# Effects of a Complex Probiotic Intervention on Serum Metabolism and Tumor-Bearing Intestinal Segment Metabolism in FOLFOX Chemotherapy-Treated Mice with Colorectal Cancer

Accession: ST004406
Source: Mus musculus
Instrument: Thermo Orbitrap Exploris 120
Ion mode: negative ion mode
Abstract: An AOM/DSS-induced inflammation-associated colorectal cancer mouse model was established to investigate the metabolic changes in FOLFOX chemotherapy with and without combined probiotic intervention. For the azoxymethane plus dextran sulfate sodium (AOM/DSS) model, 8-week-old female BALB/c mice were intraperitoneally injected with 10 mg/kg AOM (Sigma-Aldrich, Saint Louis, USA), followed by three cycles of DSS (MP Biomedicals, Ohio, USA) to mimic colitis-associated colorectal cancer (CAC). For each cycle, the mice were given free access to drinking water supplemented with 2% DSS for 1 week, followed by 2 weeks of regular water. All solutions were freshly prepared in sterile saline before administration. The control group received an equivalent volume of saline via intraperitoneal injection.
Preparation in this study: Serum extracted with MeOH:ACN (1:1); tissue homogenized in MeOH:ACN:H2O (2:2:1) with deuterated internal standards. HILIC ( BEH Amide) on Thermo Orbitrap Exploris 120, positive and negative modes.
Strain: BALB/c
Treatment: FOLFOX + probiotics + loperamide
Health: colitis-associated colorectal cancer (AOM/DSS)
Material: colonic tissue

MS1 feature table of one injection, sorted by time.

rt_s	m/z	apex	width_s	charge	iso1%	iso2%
12	666.057	1.4e6	3	1	49	-
13	230.012	1.6e6	3	-	-	-
13	563.280	1.1e6	2	-	-	-
13	215.001	1.0e6	5	-	-	-
13	257.968	7.8e5	4	-	-	-
13	378.155	3.0e5	2	-	-	-
13	206.975	2.5e5	3	-	-	-
13	234.973	1.6e5	3	-	-	-
14	417.209	1.5e6	3	-	-	-
14	353.214	1.1e6	3	-	-	-
14	307.157	1.1e6	4	-	-	-
14	349.001	1.1e6	5	-	-	-
14	252.072	1.1e6	3	-	-	-
14	426.133	9.8e5	2	-	-	-
14	354.035	6.7e5	3	-	-	-
14	183.004	6.5e5	3	-	-	-
14	425.255	5.8e5	4	-	-	-
14	509.328	5.4e5	3	-	-	-
15	323.167	1.4e6	3	-	-	-
15	309.152	1.0e6	3	-	-	-
15	410.160	9.9e5	3	-	-	-
15	397.224	7.3e5	3	-	-	-
15	250.144	6.3e5	3	-	-	-
15	423.159	6.2e5	3	-	-	-
15	483.313	5.3e5	3	-	-	-
15	184.990	4.6e5	3	-	-	-
15	521.292	1.6e6	4	-	-	-
15	225.061	1.3e6	3	-	-	-
16	261.006	1.4e6	3	-	-	-
16	236.095	1.4e6	3	-	-	-
16	276.028	1.2e6	9	-	-	-
17	551.265	1.1e6	3	-	-	-
17	602.444	1.0e6	3	-	-	-
17	553.317	8.8e5	3	-	-	-
17	203.996	8.1e5	3	-	-	-
17	537.323	7.0e5	3	-	-	-
17	261.043	4.6e5	3	-	-	-
19	606.377	8.7e5	4	-	-	-
19	868.603	1.7e6	2	-	-	-
19	612.529	1.5e6	3	-	-	-
19	282.234	1.3e6	4	-	-	-
20	1064.820	1.5e6	3	-	-	-
20	511.302	1.5e6	5	-	-	-
20	1036.791	1.2e6	3	1	54	-
20	377.209	1.2e6	3	-	-	-
20	313.237	1.1e6	5	-	-	-
20	1086.806	7.8e5	4	-	-	-
21	379.223	1.7e6	3	-	-	-
21	174.055	1.4e6	5	-	-	-
21	154.036	1.2e6	4	-	-	-
21	349.203	9.7e5	5	-	-	-
21	409.234	5.9e5	5	-	-	-
21	339.208	1.3e6	6	-	-	-
21	412.209	1.2e6	4	-	-	-
21	399.219	1.2e6	7	-	-	-
21	366.224	1.2e6	4	-	-	-
21	388.209	9.9e5	3	-	-	-
21	601.457	6.9e5	5	-	-	-
21	343.264	5.8e5	9	-	-	-
21	100.933	4.9e5	3	-	-	-
22	653.452	1.7e6	3	1	60	-
22	647.441	1.3e6	3	-	-	-
22	623.442	1.2e6	3	-	-	-
22	669.426	1.1e6	3	-	-	-
22	279.199	1.0e6	3	-	-	-
22	606.456	8.8e5	3	-	-	-
22	329.065	7.9e5	3	-	-	-
22	196.977	7.7e5	3	-	-	-
22	599.441	7.6e5	4	-	-	-
22	317.248	6.9e5	8	-	-	-
22	382.198	5.5e5	3	-	-	-
23	474.260	1.6e6	3	-	-	-
23	498.305	1.3e6	3	-	-	-
23	269.044	1.2e6	3	-	-	-
23	241.020	1.2e6	4	-	-	-
23	645.425	1.1e6	3	-	-	-
23	601.371	9.9e5	3	-	-	-
23	621.426	9.6e5	3	-	-	-
23	172.991	9.0e5	4	-	-	-
23	845.529	8.9e5	3	-	-	-
23	459.258	8.4e5	7	-	-	-
23	843.512	7.7e5	3	-	-	-
23	239.200	6.9e5	9	-	-	-
23	423.219	6.9e5	6	-	-	-
23	212.001	6.4e5	5	-	-	-
23	824.548	5.8e5	3	-	-	-
23	117.928	5.4e5	7	-	-	-
23	442.243	1.7e6	3	-	-	-
23	442.294	1.2e6	3	-	-	-
23	483.439	1.1e6	4	-	-	-
23	86.024	8.9e5	4	-	-	-
23	597.427	7.3e5	3	-	-	-
23	137.010	6.8e5	4	-	-	-
23	573.425	5.3e5	3	-	-	-
24	177.040	1.5e6	4	-	-	-
24	197.154	1.1e6	3	-	-	-
24	421.257	9.1e5	5	-	-	-
24	185.154	8.8e5	2	-	-	-
24	484.253	8.2e5	3	-	-	-
24	100.003	7.4e5	9	-	-	-
24	248.972	3.8e5	15	-	-	-
25	148.040	1.5e6	11	-	-	-
25	421.236	1.2e6	3	-	-	-
25	325.273	7.8e5	4	-	-	-
25	309.205	7.3e5	3	-	-	-
25	353.208	7.2e5	9	-	-	-
25	776.546	6.9e5	5	-	-	-
25	195.138	4.8e5	3	-	-	-
25	338.238	2.9e5	7	-	-	-
25	482.201	1.5e6	2	-	-	-
25	343.248	1.4e6	3	-	-	-
26	208.985	1.5e6	5	-	-	-
26	364.050	1.3e6	3	-	-	-
26	461.274	1.2e6	3	-	-	-
26	267.195	1.1e6	4	-	-	-
26	501.247	1.1e6	7	-	-	-
26	85.029	1.0e6	5	-	-	-
26	329.017	9.3e5	4	-	-	-
26	533.272	8.2e5	3	-	-	-
26	335.221	7.6e5	9	-	-	-
26	175.024	6.1e5	4	-	-	-
26	211.133	5.7e5	8	-	-	-
26	427.232	5.5e5	3	-	-	-
26	83.013	4.8e5	6	-	-	-
26	479.263	4.4e5	5	-	-	-
26	682.318	3.4e5	5	-	-	-
26	227.164	3.0e5	4	-	-	-
26	380.227	2.8e5	3	-	-	-
27	449.265	1.5e6	3	-	-	-
27	239.164	1.5e6	2	-	-	-
27	451.281	1.1e6	3	-	-	-
27	359.221	7.6e5	5	-	-	-
27	595.237	4.9e5	3	-	-	-
27	447.250	4.7e5	4	-	-	-
27	204.029	2.7e5	3	-	-	-
27	188.951	1.3e6	3	-	-	-
27	153.019	1.2e6	3	-	-	-
27	190.948	9.9e5	3	-	-	-
27	437.303	6.8e5	3	-	-	-
27	272.942	6.7e5	3	-	-	-
27	155.107	6.6e5	3	-	-	-
27	221.081	6.1e5	3	-	-	-
27	270.945	6.0e5	3	-	-	-
27	269.943	6.0e5	3	-	-	-
27	269.961	5.7e5	3	-	-	-
27	252.934	4.0e5	3	-	-	-
27	819.550	3.8e5	4	1	70	-
28	129.010	1.6e6	2	-	-	-
28	213.149	1.5e6	3	-	-	-
28	579.387	1.2e6	3	1	34	-
28	243.195	9.3e5	4	-	-	-
28	818.589	9.1e5	9	-	-	-
28	360.128	8.9e5	3	-	-	-
28	333.109	8.2e5	3	-	-	-
28	173.117	7.4e5	3	-	-	-
28	577.372	6.5e5	3	-	-	-
28	553.372	5.7e5	3	-	-	-
28	821.565	5.4e5	5	-	-	-
28	172.957	3.9e5	5	-	-	-
28	847.579	3.7e5	3	-	-	-
28	154.947	3.6e5	6	-	-	-
28	202.050	3.5e5	2	-	-	-
28	265.179	2.9e5	3	-	-	-
28	116.071	2.3e5	38	-	-	-
29	215.164	1.1e6	6	-	-	-
29	217.002	6.3e5	9	-	-	-
29	201.025	6.0e5	10	-	-	-
29	101.060	5.5e5	3	-	-	-
29	365.130	5.3e5	2	-	-	-
29	199.133	4.3e5	7	-	-	-
29	142.025	3.6e5	19	-	-	-
29	234.033	3.2e5	7	-	-	-
29	376.233	2.7e5	4	-	-	-
29	229.143	2.4e5	5	-	-	-
29	142.020	2.3e5	9	-	-	-
29	129.091	1.5e6	4	-	-	-
29	338.269	3.5e5	3	-	-	-
30	311.221	1.6e6	7	1	21	-
30	599.281	8.0e5	3	-	-	-
30	273.000	7.0e5	4	-	-	-
30	625.296	5.7e5	3	-	-	-
30	946.562	5.2e5	5	1	45	-
30	268.929	4.9e5	2	-	-	-
30	501.947	4.0e5	4	-	-	-
30	597.265	3.9e5	3	-	-	-
30	485.972	3.4e5	3	-	-	-
30	531.297	3.2e5	5	-	-	-
30	159.965	2.9e5	5	-	-	-
30	181.011	2.8e5	5	-	-	-
30	493.240	2.6e5	3	-	-	-
30	975.597	2.3e5	6	-	-	-
30	937.525	2.3e5	5	-	-	-
30	498.972	2.1e5	4	-	-	-
31	199.021	1.5e6	5	-	-	-
31	344.985	1.5e6	3	-	-	-
31	606.980	1.4e6	3	-	-	-
31	416.969	1.4e6	3	-	-	-
31	257.027	1.1e6	4	-	-	-
31	210.985	1.1e6	3	-	-	-
31	135.029	1.0e6	6	-	-	-
